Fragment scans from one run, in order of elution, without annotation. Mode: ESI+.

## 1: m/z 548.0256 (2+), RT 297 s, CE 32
84.045:33 84.081:26 86.097:43 100.076:10 101.071:11 110.072:100 129.102:30 130.050:13 147.076:10 187.107:17 201.123:18 215.103:10 225.098:11 543.767:10 544.016:16 548.029:43 553.777:10 610.316:18 658.997:19 659.322:26 659.668:13 724.371:12

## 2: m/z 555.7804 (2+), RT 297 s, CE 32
84.044:62 84.081:16 86.097:40 101.071:16 110.072:89 129.102:22 130.050:44 141.103:15 147.076:31 186.124:26 201.123:100 229.116:20 649.342:13 653.342:16 655.019:11 655.360:11 659.008:15 659.343:17 686.360:14 692.036:14 692.368:20 692.698:13

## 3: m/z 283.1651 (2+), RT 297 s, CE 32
84.044:8 102.055:12 107.049:7 110.072:15 148.828:8 219.149:9 228.155:10 251.157:17 259.654:9 260.083:8 260.164:20 267.006:10 268.930:12 268.981:25 283.167:24 285.010:100 286.011:11 301.060:73 302.809:8

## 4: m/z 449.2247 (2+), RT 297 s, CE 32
70.066:9 72.081:53 84.045:19 84.081:24 86.097:7 102.055:10 105.067:10 110.071:64 120.081:10 129.103:19 156.077:36 201.123:15 229.120:14 239.150:6 311.154:9 335.171:14 426.216:8 444.470:6 449.225:100 562.961:7 669.341:11 742.372:7

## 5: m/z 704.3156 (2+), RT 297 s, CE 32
101.071:12 102.055:22 106.050:6 110.072:12 129.102:18 130.049:11 181.061:6 193.081:12 216.098:10 240.134:6 244.129:6 259.092:18 337.152:6 355.165:13 639.792:12 643.289:6 651.796:6 695.806:7 704.312:100 898.849:6 899.356:6 1149.529:6

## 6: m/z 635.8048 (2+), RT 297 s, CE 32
110.071:41 127.086:8 141.102:12 169.098:11 186.124:53 214.119:20 239.152:4 313.190:4 486.272:4 514.267:4 529.250:5 539.771:8 583.281:7 583.780:5 626.805:12 627.293:12 635.807:100 843.399:12 844.404:4 941.473:7 958.432:7 1057.500:10

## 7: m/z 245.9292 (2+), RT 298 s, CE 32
57.070:3 60.081:8 85.028:100 85.065:2 144.102:3 187.097:44

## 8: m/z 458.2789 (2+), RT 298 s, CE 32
70.065:30 72.081:17 84.044:22 84.081:100 86.096:89 110.071:76 129.103:76 136.077:32 156.077:18 204.134:13 215.141:17 223.108:21 243.135:15 447.223:13 451.579:27 454.231:14 454.484:15 458.283:61 530.594:11 545.311:11 670.334:26 673.420:19

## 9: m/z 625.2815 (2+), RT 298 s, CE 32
98.096:25 101.070:26 102.054:19 110.072:73 129.102:49 130.049:47 131.118:37 147.076:56 213.123:19 234.108:49 241.118:21 247.093:33 275.085:21 607.172:25 610.954:100 611.284:65 704.351:20 752.033:49 752.364:54 752.703:32 795.847:24 1016.431:20

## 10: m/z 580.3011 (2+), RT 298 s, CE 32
84.044:51 84.081:57 86.097:31 100.076:20 101.072:33 110.072:100 129.102:81 130.051:25 136.076:33 140.072:18 147.077:46 171.151:18 201.125:17 203.102:76 231.097:76 241.082:17 243.140:19 360.143:40 473.224:30 575.541:16 588.307:40 687.374:28

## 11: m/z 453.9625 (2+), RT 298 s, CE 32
65.453:9 72.080:27 80.810:8 84.044:31 84.081:31 86.097:23 88.039:11 110.072:100 129.103:26 155.043:9 201.123:35 219.114:10 268.127:24 339.163:29 383.154:27 388.655:9 565.297:11

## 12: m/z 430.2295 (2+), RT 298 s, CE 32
70.065:5 72.081:100 102.055:3 112.087:4 115.086:4 171.149:69 172.153:4 183.113:7 199.144:23 201.124:10 229.118:5 239.150:5 241.130:3 259.094:3 416.178:4 433.202:3 532.274:16 533.271:3 643.307:4 661.316:38 662.317:9 760.384:6

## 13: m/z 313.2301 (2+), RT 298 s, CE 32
91.054:15 112.113:4 136.076:11 149.024:9 182.083:9 225.021:13 243.031:7 247.110:7 248.111:5 257.011:9 275.022:7 281.051:25 283.033:7 294.118:6 297.049:6 299.062:100 300.065:8 302.769:4 303.127:6 331.063:7 332.065:5 350.078:5

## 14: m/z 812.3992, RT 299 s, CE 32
81.986:44 84.045:76 84.081:69 86.097:100 102.055:51 105.878:47 110.072:79 185.165:67 215.921:59 427.895:49

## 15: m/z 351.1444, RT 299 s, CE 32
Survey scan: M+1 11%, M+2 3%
333.134:4 351.144:100

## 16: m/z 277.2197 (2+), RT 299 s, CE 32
58.065:16 72.045:29 84.045:10 84.081:56 98.097:17 112.112:34 115.123:14 119.600:40 127.123:9 128.112:100 129.138:36 185.108:8 218.868:13 229.240:15 231.116:25 235.169:13 250.205:11 250.700:10 259.208:32 259.709:18 262.980:9 268.215:25

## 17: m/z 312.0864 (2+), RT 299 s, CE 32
84.045:15 110.072:30 120.081:17 130.066:10 136.076:61 145.074:16 165.055:27 182.081:65 225.020:17 238.040:13 247.106:64 248.128:51 276.121:55 280.163:13 289.165:20 290.182:16 293.113:51 294.131:100 299.061:17 331.060:54 349.071:55 367.079:16

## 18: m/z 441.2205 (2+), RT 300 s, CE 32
70.066:9 72.081:11 84.045:10 84.081:25 86.096:32 88.040:14 95.518:7 110.072:61 129.103:21 141.066:8 171.150:10 199.140:7 201.124:34 366.262:7 441.216:100 512.293:12 512.607:10 554.708:7

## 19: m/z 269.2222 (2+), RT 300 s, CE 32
58.065:25 81.070:100 84.081:40 98.097:25 99.080:67 112.112:70 128.614:10 129.138:23 182.084:9 202.667:29 203.172:8 210.050:9 211.180:27 221.154:18 251.704:18 260.214:31 260.711:45 261.212:10 269.222:97 293.222:19 347.267:10 421.354:21

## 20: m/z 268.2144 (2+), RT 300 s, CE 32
58.065:22 72.044:24 81.070:48 84.081:55 98.097:28 99.080:38 112.112:62 115.123:11 119.600:34 128.113:53 129.139:36 201.661:17 209.078:100 210.172:11 229.239:11 250.698:18 259.208:26 259.702:30 260.205:11 268.215:59 291.208:12 419.337:12

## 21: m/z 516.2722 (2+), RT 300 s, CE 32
72.081:30 84.044:21 84.081:30 86.096:31 101.071:25 110.071:34 129.102:73 140.070:27 159.113:100 187.145:57 203.103:74 215.140:20 226.120:28 231.097:75 243.142:24 275.171:19 360.139:29 460.249:30 555.588:94 559.323:24 801.459:19 832.871:29

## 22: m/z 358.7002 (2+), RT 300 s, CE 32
55.054:6 70.029:4 70.065:10 72.081:100 84.044:5 110.071:21 115.085:4 136.075:13 171.149:50 182.081:4 187.108:9 199.144:13 215.100:4 239.148:6 274.184:12 287.136:10 314.180:5 352.841:5 403.229:32 518.258:28 519.257:5 617.314:8

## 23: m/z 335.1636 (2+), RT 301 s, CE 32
60.044:12 70.065:21 72.045:23 74.060:31 86.096:14 110.071:100 118.050:34 159.049:15 160.060:13 166.061:17 173.129:12 174.973:14 186.090:12 187.073:12 187.108:72 205.082:35 251.152:51 261.061:64 303.155:15 320.173:13 324.169:25 437.247:18

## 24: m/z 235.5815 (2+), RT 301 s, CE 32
86.097:15 107.508:5 116.964:10 120.081:8 123.292:7 146.974:7 163.004:9 172.111:8 178.069:19 187.073:78 187.575:13 189.018:12 190.123:53 199.573:10 206.060:8 207.030:100 220.982:12 225.017:10 235.582:33 239.076:6

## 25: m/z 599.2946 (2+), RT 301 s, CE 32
84.044:42 84.081:35 86.096:34 101.071:17 102.055:10 110.072:100 129.102:46 130.050:10 147.076:15 169.135:9 186.125:22 201.125:20 213.160:10 214.119:10 257.148:13 504.250:13 546.785:9 590.793:8 599.303:38 755.867:32 756.355:38 756.858:17

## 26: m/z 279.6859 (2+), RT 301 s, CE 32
67.055:2 70.066:4 84.081:4 84.959:2 104.107:3 113.951:3 116.070:10 120.081:5 136.077:2 149.024:18 164.063:2 169.080:4 183.149:6 206.151:23 206.656:4 215.085:28 216.089:3 221.018:5 248.902:3 279.686:100 306.221:5 336.422:2

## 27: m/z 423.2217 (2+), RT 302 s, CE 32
70.065:4 72.081:100 73.084:3 112.087:3 115.087:4 171.149:66 172.152:5 187.108:11 199.144:19 215.102:4 239.150:6 241.130:4 259.093:3 287.135:2 403.232:3 416.179:5 433.203:3 532.273:23 533.275:5 647.300:37 648.301:8 746.369:5

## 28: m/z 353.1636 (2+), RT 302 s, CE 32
56.050:26 72.081:23 74.060:100 84.044:48 90.055:43 110.071:96 136.075:15 166.061:16 205.082:22 209.140:21 228.114:12 237.129:35 273.134:13 284.103:17 301.129:67 308.640:21 384.166:11 400.199:18 402.178:25 441.210:11 515.224:11 604.275:11

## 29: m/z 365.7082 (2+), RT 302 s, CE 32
55.055:6 70.065:21 72.081:100 112.087:5 115.087:4 171.149:59 172.154:3 175.120:4 183.114:7 199.144:18 201.123:9 229.114:4 239.149:4 274.187:5 287.134:8 308.667:3 365.708:4 385.219:4 403.229:23 532.273:43 533.281:8 631.341:12

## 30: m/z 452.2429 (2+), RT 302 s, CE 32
72.081:18 74.060:35 84.044:26 84.081:24 86.096:18 102.055:20 129.102:56 140.071:33 147.113:17 168.066:19 185.092:17 203.103:100 215.139:18 226.119:15 231.098:73 243.135:15 261.156:23 332.194:31 431.262:18 446.894:15 544.346:15 673.388:38

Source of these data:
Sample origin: Homo sapiens
Acquired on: Thermo Q Exactive HF-X Orbitrap
Study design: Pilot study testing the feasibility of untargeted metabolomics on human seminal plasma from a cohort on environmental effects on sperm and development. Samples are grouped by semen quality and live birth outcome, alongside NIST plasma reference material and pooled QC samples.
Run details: birth outcome: Not-live birth; clinical group: normal semen quality; material: seminal plasma; chromatography: Reversed phase; Acquity UPLC HSS T3 C18 (100 x 2.1mm, 1.8um)
Study: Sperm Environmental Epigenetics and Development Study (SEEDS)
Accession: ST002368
